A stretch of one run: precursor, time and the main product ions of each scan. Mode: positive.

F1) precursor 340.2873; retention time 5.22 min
47.974|31%; 54.002|30%; 90.979|39%; 105.033|36%; 131.000|86%; 135.081|39%; 157.029|34%; 172.064|33%; 187.018|32%; 191.964|52%; 199.969|33%; 203.105|37%; 204.939|30%; 221.009|35%; 249.107|100%; 259.149|31%; 271.023|35%; 286.071|33%

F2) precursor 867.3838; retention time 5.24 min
115.029|12%; 233.116|14%; 273.099|11%; 305.993|12%; 345.185|14%; 359.028|12%; 373.183|16%; 416.207|13%; 437.200|12%; 453.163|100%; 453.221|10%; 454.114|10%; 454.174|22%; 507.678|12%; 608.978|10%; 732.699|11%; 751.969|10%; 801.353|11%

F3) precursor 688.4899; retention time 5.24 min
63.960|7%; 118.086|7%; 131.080|7%; 143.121|10%; 144.981|9%; 223.036|9%; 223.057|9%; 274.273|100%; 274.313|14%; 275.281|20%; 296.259|9%; 406.220|9%; 437.199|9%; 460.953|7%; 490.263|9%; 540.216|7%; 544.704|7%; 545.108|7%

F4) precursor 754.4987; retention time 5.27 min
120.097|21%; 136.080|19%; 145.141|17%; 159.089|16%; 187.108|19%; 189.120|17%; 282.186|36%; 334.069|16%; 340.280|100%; 341.279|25%; 370.256|19%; 427.705|16%; 437.192|43%; 438.200|36%; 468.200|21%; 513.294|18%; 524.263|16%; 626.851|18%

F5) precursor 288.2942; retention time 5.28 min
96.088|31%; 98.972|35%; 100.990|40%; 101.944|37%; 106.007|36%; 106.085|73%; 112.029|44%; 112.985|41%; 131.001|100%; 132.089|36%; 133.007|63%; 141.064|31%; 177.010|38%; 238.115|36%; 242.260|46%; 270.300|38%; 272.281|32%; 288.291|84%

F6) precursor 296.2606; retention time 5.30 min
70.913|35%; 91.060|44%; 109.071|44%; 109.098|30%; 110.070|38%; 112.029|34%; 119.084|44%; 129.107|31%; 131.003|100%; 141.024|48%; 173.973|40%; 176.912|40%; 178.035|40%; 183.028|35%; 183.944|50%; 212.920|42%; 261.070|37%; 275.107|28%

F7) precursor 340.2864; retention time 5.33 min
100.992|75%; 110.074|100%; 111.015|78%; 112.991|63%; 113.061|73%; 116.106|83%; 124.993|88%; 127.024|70%; 134.995|68%; 151.003|68%; 174.945|87%; 176.915|67%; 184.930|95%; 209.076|67%; 240.235|100%; 241.231|67%; 250.937|78%; 268.169|78%

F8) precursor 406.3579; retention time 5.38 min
128.075|8%; 132.101|14%; 146.119|19%; 179.072|7%; 187.100|7%; 212.241|11%; 233.141|7%; 274.273|8%; 279.155|7%; 300.289|100%; 301.294|21%; 302.297|7%; 320.883|8%; 333.050|7%; 343.261|8%; 344.317|55%; 345.330|11%; 362.886|7%

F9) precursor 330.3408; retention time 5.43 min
104.065|37%; 106.093|41%; 123.046|37%; 130.998|60%; 131.004|44%; 145.100|36%; 171.057|36%; 177.009|75%; 183.942|38%; 190.970|47%; 199.039|44%; 234.080|44%; 237.110|36%; 252.224|38%; 258.934|49%; 285.842|44%; 312.327|60%; 330.339|100%

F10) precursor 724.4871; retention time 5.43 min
129.096|19%; 131.044|12%; 134.998|13%; 169.031|15%; 235.121|14%; 282.180|14%; 326.161|16%; 384.310|13%; 437.194|100%; 437.319|15%; 438.197|48%; 439.225|16%; 453.212|13%; 476.849|11%; 519.307|12%; 527.824|11%; 537.231|11%; 631.879|14%

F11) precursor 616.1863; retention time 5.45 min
100.990|28%; 131.000|60%; 132.002|28%; 136.079|33%; 189.035|28%; 200.225|29%; 223.055|33%; 223.122|29%; 414.036|30%; 437.197|45%; 442.963|33%; 477.092|29%; 489.506|29%; 498.158|28%; 498.522|33%; 526.506|100%; 613.307|28%; 616.184|92%

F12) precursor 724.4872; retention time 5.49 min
157.101|4%; 212.149|5%; 309.163|4%; 333.982|5%; 361.943|4%; 412.039|4%; 434.098|4%; 436.670|5%; 437.191|100%; 438.195|58%; 438.257|6%; 439.207|11%; 514.200|4%; 530.202|6%; 538.222|6%; 562.996|5%; 583.485|5%; 637.303|4%

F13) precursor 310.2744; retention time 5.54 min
98.972|47%; 112.987|53%; 120.936|42%; 128.990|43%; 131.002|100%; 133.027|53%; 135.113|46%; 144.048|48%; 149.009|47%; 156.974|51%; 159.027|44%; 161.132|40%; 185.065|56%; 197.136|42%; 199.929|45%; 211.117|47%; 218.990|45%; 232.980|49%

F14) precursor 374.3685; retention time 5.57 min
112.987|29%; 136.086|34%; 151.043|28%; 157.022|38%; 202.120|32%; 220.750|28%; 233.976|30%; 239.145|30%; 252.957|30%; 262.895|34%; 264.981|27%; 271.026|27%; 284.308|27%; 312.317|100%; 312.378|34%; 333.187|30%; 356.350|48%; 374.365|53%

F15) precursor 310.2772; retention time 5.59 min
52.023|23%; 99.016|26%; 112.987|21%; 122.049|28%; 131.002|100%; 131.024|30%; 133.033|30%; 133.105|37%; 152.957|43%; 156.997|28%; 157.037|38%; 175.021|33%; 178.997|34%; 188.047|28%; 189.972|37%; 201.061|23%; 206.057|26%; 210.949|23%

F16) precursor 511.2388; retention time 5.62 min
110.064|16%; 136.081|15%; 166.033|16%; 197.119|16%; 276.133|17%; 297.027|24%; 319.900|22%; 360.858|21%; 362.091|19%; 383.986|20%; 385.296|22%; 386.926|15%; 393.059|15%; 417.153|15%; 464.100|20%; 509.158|19%; 509.301|15%; 511.233|100%

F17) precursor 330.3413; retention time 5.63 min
68.954|20%; 102.018|27%; 102.092|39%; 106.082|36%; 116.999|23%; 117.023|27%; 119.084|28%; 131.004|22%; 158.025|20%; 177.003|22%; 184.082|24%; 212.952|21%; 252.079|21%; 270.281|30%; 303.016|26%; 312.336|38%; 312.367|20%; 330.336|100%

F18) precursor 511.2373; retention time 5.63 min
104.107|71%; 119.081|71%; 162.050|74%; 209.059|74%; 308.663|74%; 315.806|66%; 323.141|71%; 335.172|85%; 391.885|87%; 405.863|76%; 433.134|65%; 437.178|100%; 438.205|65%; 439.221|81%; 447.309|65%; 477.253|82%; 508.584|76%; 509.292|82%

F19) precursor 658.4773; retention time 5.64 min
224.014|23%; 244.265|100%; 245.262|20%; 356.103|22%; 388.833|22%; 427.203|19%; 435.944|23%; 437.187|52%; 438.251|20%; 450.811|20%; 492.048|20%; 495.181|24%; 515.246|19%; 528.835|20%; 616.164|34%; 616.199|19%; 617.183|23%; 619.722|21%

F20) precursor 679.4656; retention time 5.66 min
157.129|22%; 250.053|17%; 267.122|15%; 341.256|16%; 370.937|14%; 392.236|16%; 399.193|16%; 413.211|15%; 437.194|45%; 438.196|42%; 497.235|15%; 502.334|15%; 506.845|20%; 534.759|18%; 538.813|20%; 571.729|16%; 630.136|16%; 679.458|100%

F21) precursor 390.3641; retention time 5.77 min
102.089|19%; 120.124|22%; 147.117|19%; 149.019|34%; 171.048|20%; 175.015|20%; 175.037|26%; 176.025|18%; 190.976|23%; 240.268|17%; 266.284|19%; 273.030|18%; 279.920|20%; 284.294|47%; 326.294|20%; 328.318|100%; 329.323|32%; 373.342|18%

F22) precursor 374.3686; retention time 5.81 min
91.015|47%; 116.104|45%; 130.049|57%; 135.081|97%; 144.094|49%; 159.122|64%; 190.998|100%; 203.116|54%; 226.165|61%; 240.956|76%; 273.957|49%; 303.909|50%; 312.328|64%; 313.332|93%; 328.060|47%; 337.264|46%; 356.363|61%; 374.363|70%

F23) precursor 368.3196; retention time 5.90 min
116.049|26%; 129.144|45%; 131.037|33%; 133.096|31%; 147.119|29%; 148.042|36%; 149.011|36%; 178.056|30%; 185.891|35%; 221.089|32%; 240.953|27%; 256.964|29%; 269.907|26%; 279.185|28%; 285.133|33%; 294.179|31%; 364.152|26%; 368.319|100%

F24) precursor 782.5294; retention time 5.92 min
105.020|9%; 153.078|9%; 206.068|24%; 248.295|9%; 250.053|9%; 273.107|20%; 319.079|10%; 357.888|12%; 362.825|9%; 368.314|100%; 369.318|39%; 369.369|9%; 437.194|38%; 438.195|22%; 439.185|9%; 553.501|8%; 665.688|10%; 672.374|10%

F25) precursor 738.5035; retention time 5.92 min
127.093|7%; 184.074|7%; 198.092|7%; 315.138|7%; 324.289|8%; 355.222|7%; 416.171|7%; 420.934|9%; 427.248|7%; 437.195|100%; 438.195|43%; 439.205|10%; 456.167|7%; 518.273|7%; 531.256|7%; 589.407|8%; 601.923|7%; 623.658|7%

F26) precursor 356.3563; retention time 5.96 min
116.055|16%; 149.016|18%; 158.991|18%; 161.026|19%; 172.074|19%; 184.857|18%; 189.013|16%; 189.966|18%; 199.168|16%; 209.974|16%; 212.149|18%; 236.969|17%; 267.144|17%; 336.321|17%; 338.337|35%; 343.209|17%; 354.329|16%; 356.352|100%

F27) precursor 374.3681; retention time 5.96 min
104.099|27%; 117.107|21%; 163.068|23%; 175.044|22%; 176.122|29%; 177.050|20%; 183.149|20%; 206.008|22%; 211.984|26%; 222.902|22%; 253.859|22%; 262.156|20%; 281.098|25%; 285.143|21%; 312.325|100%; 313.324|49%; 314.337|24%; 357.342|27%

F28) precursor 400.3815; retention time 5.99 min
158.007|34%; 171.053|34%; 210.972|35%; 225.941|35%; 232.969|43%; 235.100|38%; 239.092|40%; 241.036|42%; 260.967|46%; 271.117|38%; 299.926|54%; 302.351|60%; 327.167|39%; 338.340|100%; 338.876|44%; 367.090|42%; 382.372|36%; 400.386|96%

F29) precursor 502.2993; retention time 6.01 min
47.912|49%; 92.059|49%; 95.091|45%; 145.993|41%; 148.078|52%; 181.059|44%; 184.082|48%; 191.892|42%; 205.125|41%; 275.156|49%; 310.952|46%; 332.313|45%; 354.866|46%; 361.273|47%; 361.300|49%; 409.207|41%; 437.188|100%; 458.259|48%

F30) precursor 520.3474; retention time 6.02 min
98.986|41%; 146.981|48%; 184.070|100%; 185.084|41%; 188.948|39%; 194.002|54%; 229.102|51%; 270.970|40%; 301.864|47%; 307.888|40%; 313.277|82%; 334.913|42%; 383.710|45%; 395.246|45%; 424.503|50%; 434.289|40%; 437.181|40%; 518.320|60%

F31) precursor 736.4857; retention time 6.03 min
141.036|4%; 185.081|4%; 206.065|4%; 223.850|4%; 242.155|4%; 249.161|3%; 283.162|4%; 291.175|4%; 318.252|4%; 320.253|6%; 336.162|3%; 381.054|3%; 418.108|3%; 437.191|100%; 438.195|35%; 439.203|13%; 653.279|3%; 695.481|4%

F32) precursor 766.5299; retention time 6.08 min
210.006|18%; 285.073|12%; 335.212|15%; 337.191|13%; 348.171|16%; 349.225|13%; 351.138|13%; 352.322|32%; 354.346|15%; 380.193|17%; 437.192|100%; 438.199|29%; 439.210|13%; 451.208|46%; 452.215|19%; 490.066|13%; 560.790|16%; 591.166|13%

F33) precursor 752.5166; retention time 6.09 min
102.022|24%; 184.070|38%; 213.115|24%; 308.052|20%; 325.203|21%; 338.117|21%; 338.311|34%; 339.983|21%; 385.199|24%; 397.174|21%; 434.177|20%; 437.189|100%; 438.200|33%; 451.209|41%; 452.226|21%; 452.260|24%; 536.692|22%; 689.272|21%

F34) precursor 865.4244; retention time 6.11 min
111.002|26%; 287.148|22%; 342.293|24%; 401.254|23%; 435.014|21%; 437.187|26%; 451.208|100%; 452.053|21%; 452.218|59%; 453.170|20%; 453.213|23%; 454.169|28%; 454.207|21%; 454.334|24%; 455.172|26%; 479.223|24%; 602.553|22%; 861.038|21%

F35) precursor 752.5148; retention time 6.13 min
123.941|12%; 164.991|12%; 172.079|16%; 185.125|12%; 331.331|13%; 337.162|14%; 338.306|33%; 343.198|11%; 382.267|13%; 409.207|11%; 437.190|100%; 438.201|19%; 453.174|11%; 467.353|11%; 474.299|12%; 523.248|13%; 615.324|15%; 658.356|15%

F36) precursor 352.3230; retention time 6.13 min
56.907|32%; 118.937|35%; 124.990|37%; 131.001|38%; 133.004|39%; 136.930|100%; 168.976|36%; 183.985|33%; 184.078|33%; 187.026|38%; 205.027|34%; 210.962|33%; 228.964|34%; 258.937|44%; 264.264|45%; 319.193|36%; 336.341|33%; 337.201|48%

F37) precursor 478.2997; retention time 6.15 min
121.102|41%; 128.147|24%; 129.062|26%; 166.038|23%; 167.154|26%; 177.010|23%; 209.079|27%; 296.198|24%; 297.925|24%; 306.284|27%; 308.300|25%; 313.277|23%; 337.270|100%; 339.286|63%; 340.282|25%; 375.446|34%; 385.239|22%; 433.230|44%

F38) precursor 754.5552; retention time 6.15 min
126.053|47%; 228.173|54%; 273.220|44%; 322.277|62%; 337.096|42%; 338.327|48%; 339.295|44%; 365.747|46%; 382.259|81%; 434.985|47%; 437.198|100%; 440.222|47%; 467.365|44%; 471.320|42%; 480.182|45%; 485.204|46%; 489.295|69%; 621.252|52%

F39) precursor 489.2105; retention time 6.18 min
97.012|42%; 176.072|37%; 194.116|36%; 201.132|34%; 228.972|100%; 229.968|33%; 246.980|45%; 249.154|36%; 279.115|36%; 285.923|34%; 307.853|38%; 324.132|45%; 327.150|38%; 343.128|36%; 383.402|37%; 397.160|93%; 399.163|40%; 487.292|34%

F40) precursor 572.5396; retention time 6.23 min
131.003|19%; 184.072|16%; 185.079|14%; 218.154|12%; 300.112|11%; 320.259|12%; 385.730|11%; 413.271|12%; 442.519|11%; 498.993|15%; 525.091|11%; 525.702|11%; 526.506|100%; 527.012|38%; 527.504|15%; 527.733|15%; 528.019|11%; 570.251|11%

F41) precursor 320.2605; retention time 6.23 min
72.014|36%; 99.978|33%; 102.018|38%; 105.014|40%; 119.080|29%; 121.034|41%; 130.999|100%; 136.935|64%; 139.036|37%; 144.973|29%; 149.015|31%; 154.943|34%; 191.064|34%; 203.028|36%; 210.955|36%; 265.107|39%; 265.992|31%; 273.996|37%

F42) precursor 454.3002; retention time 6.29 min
137.132|13%; 163.147|15%; 181.946|13%; 239.222|15%; 240.244|14%; 256.270|19%; 262.885|15%; 262.995|15%; 263.824|13%; 280.253|13%; 282.277|25%; 292.898|14%; 313.274|100%; 314.279|13%; 315.280|14%; 319.225|13%; 356.197|14%; 377.275|15%

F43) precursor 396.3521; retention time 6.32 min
67.911|23%; 131.005|24%; 142.086|20%; 146.125|20%; 151.003|20%; 160.996|18%; 214.962|18%; 260.952|18%; 278.969|20%; 293.177|18%; 305.133|22%; 315.968|25%; 336.321|100%; 337.327|29%; 338.333|49%; 343.151|25%; 380.410|21%; 393.253|20%

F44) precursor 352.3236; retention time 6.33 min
101.070|64%; 101.992|64%; 131.000|100%; 136.924|75%; 153.952|64%; 163.943|59%; 166.982|58%; 174.984|52%; 184.073|58%; 184.887|53%; 192.948|60%; 192.976|68%; 210.966|100%; 254.249|54%; 259.078|69%; 265.276|56%; 278.143|56%; 339.228|54%

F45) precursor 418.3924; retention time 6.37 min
119.082|28%; 132.102|18%; 164.150|17%; 177.095|16%; 184.074|22%; 219.083|14%; 268.299|22%; 284.868|14%; 312.322|49%; 313.329|15%; 318.905|20%; 324.146|16%; 344.961|16%; 356.351|100%; 357.346|39%; 357.371|16%; 371.756|16%; 400.378|23%

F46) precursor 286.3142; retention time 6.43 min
96.133|27%; 115.903|24%; 116.966|23%; 118.924|24%; 126.062|23%; 131.004|42%; 136.933|32%; 137.013|23%; 140.944|26%; 146.970|23%; 154.963|27%; 159.107|26%; 164.989|26%; 194.008|27%; 215.035|26%; 234.150|29%; 268.301|77%; 286.311|100%

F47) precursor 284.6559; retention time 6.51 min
112.023|59%; 115.993|62%; 123.015|70%; 131.007|100%; 135.037|69%; 136.932|54%; 148.047|56%; 163.033|83%; 171.063|63%; 174.939|58%; 177.987|51%; 192.087|60%; 193.088|52%; 193.998|52%; 207.017|62%; 209.039|52%; 212.010|52%; 247.246|59%

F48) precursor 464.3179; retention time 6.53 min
98.990|21%; 124.019|20%; 135.007|21%; 171.058|23%; 222.929|21%; 261.156|22%; 264.268|24%; 287.104|21%; 292.300|100%; 293.305|30%; 318.246|24%; 362.260|38%; 363.280|33%; 371.160|26%; 371.770|34%; 375.970|21%; 380.266|45%; 380.770|20%

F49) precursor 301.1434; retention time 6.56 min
112.027|40%; 117.014|100%; 123.024|27%; 131.003|31%; 136.936|28%; 161.059|59%; 163.041|41%; 170.082|33%; 171.121|28%; 172.965|27%; 180.992|30%; 190.965|66%; 199.067|35%; 203.082|39%; 209.079|32%; 236.764|29%; 259.033|31%; 282.310|27%

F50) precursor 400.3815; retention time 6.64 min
102.095|20%; 153.038|14%; 195.090|17%; 269.128|16%; 282.270|14%; 283.258|52%; 284.272|14%; 309.118|14%; 310.199|14%; 321.874|14%; 337.999|14%; 338.341|100%; 339.343|31%; 340.354|29%; 341.365|19%; 382.360|14%; 384.395|16%; 400.378|79%

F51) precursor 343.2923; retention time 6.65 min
105.041|56%; 116.053|58%; 132.109|63%; 157.052|80%; 172.960|85%; 177.026|63%; 184.984|61%; 207.026|61%; 217.993|56%; 226.994|68%; 229.979|69%; 240.236|65%; 249.940|80%; 250.204|68%; 251.120|62%; 263.321|100%; 299.166|59%; 299.200|96%

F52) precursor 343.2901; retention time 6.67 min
105.047|72%; 119.030|58%; 137.057|58%; 149.133|66%; 155.813|87%; 172.118|80%; 184.968|82%; 187.042|82%; 201.919|63%; 205.110|63%; 249.136|76%; 249.164|58%; 251.135|72%; 251.962|86%; 253.137|61%; 259.975|100%; 341.146|59%; 341.258|85%

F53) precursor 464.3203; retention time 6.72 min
136.929|33%; 250.944|31%; 252.145|32%; 255.125|29%; 292.297|100%; 292.354|29%; 293.167|30%; 293.299|38%; 310.311|49%; 330.409|29%; 362.261|75%; 362.763|67%; 363.333|33%; 364.269|35%; 371.232|33%; 371.259|29%; 371.753|30%; 372.267|31%

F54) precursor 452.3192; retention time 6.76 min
82.103|22%; 163.094|23%; 164.078|21%; 179.010|20%; 184.976|21%; 195.009|20%; 224.098|22%; 231.214|19%; 232.106|20%; 280.299|100%; 281.304|21%; 297.095|19%; 298.309|24%; 304.128|30%; 313.217|26%; 362.312|20%; 419.215|24%; 450.290|21%

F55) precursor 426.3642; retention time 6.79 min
115.059|67%; 151.106|72%; 163.109|68%; 165.099|68%; 171.056|67%; 177.158|78%; 181.083|78%; 184.082|65%; 231.208|65%; 239.185|80%; 255.119|70%; 268.026|73%; 274.164|73%; 277.136|82%; 284.882|100%; 338.159|70%; 372.064|80%; 424.368|72%

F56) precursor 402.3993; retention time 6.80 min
101.956|38%; 111.074|32%; 131.012|44%; 135.113|30%; 178.986|34%; 200.185|29%; 210.014|35%; 226.874|30%; 233.113|38%; 262.985|32%; 322.334|37%; 330.033|31%; 338.338|28%; 340.360|100%; 341.363|44%; 342.878|34%; 359.281|42%; 384.373|32%

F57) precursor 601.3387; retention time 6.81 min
235.136|31%; 245.138|30%; 291.121|30%; 325.164|28%; 341.308|100%; 379.332|27%; 386.781|40%; 400.846|35%; 408.825|27%; 443.260|35%; 471.284|38%; 472.266|46%; 488.851|28%; 506.926|35%; 507.360|31%; 526.030|36%; 531.255|56%; 577.334|35%

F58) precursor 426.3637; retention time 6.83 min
107.086|93%; 109.098|51%; 121.097|55%; 125.019|69%; 137.129|53%; 144.106|100%; 153.004|49%; 156.094|53%; 184.075|63%; 228.963|68%; 308.935|55%; 309.278|59%; 316.997|52%; 324.330|57%; 326.226|55%; 360.884|54%; 424.322|59%; 424.371|90%

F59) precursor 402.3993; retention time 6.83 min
85.025|17%; 119.143|17%; 136.936|19%; 145.045|19%; 225.108|18%; 248.903|19%; 267.144|16%; 270.277|16%; 281.072|16%; 317.245|16%; 338.349|30%; 340.358|100%; 341.363|28%; 358.366|17%; 371.220|20%; 384.413|17%; 385.234|15%; 402.397|100%

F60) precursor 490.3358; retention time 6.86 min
125.133|42%; 155.017|45%; 173.017|37%; 184.068|37%; 236.939|42%; 240.243|49%; 277.029|53%; 278.959|37%; 318.314|100%; 337.209|50%; 362.257|48%; 365.154|38%; 404.402|41%; 405.226|46%; 421.224|39%; 423.242|42%; 487.371|50%; 488.350|40%

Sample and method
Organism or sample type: Homo sapiens
Instrument: maXis
Preparation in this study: UPLC separation with high-resolution qTOF MS on a Bruker maXis.
Sample: method: UPLC, Bruker maXis; material: sputum; clinical group: cystic fibrosis
Dataset: UPLC May 2014 CF Sputum
Tags: Cystic Fibrosis
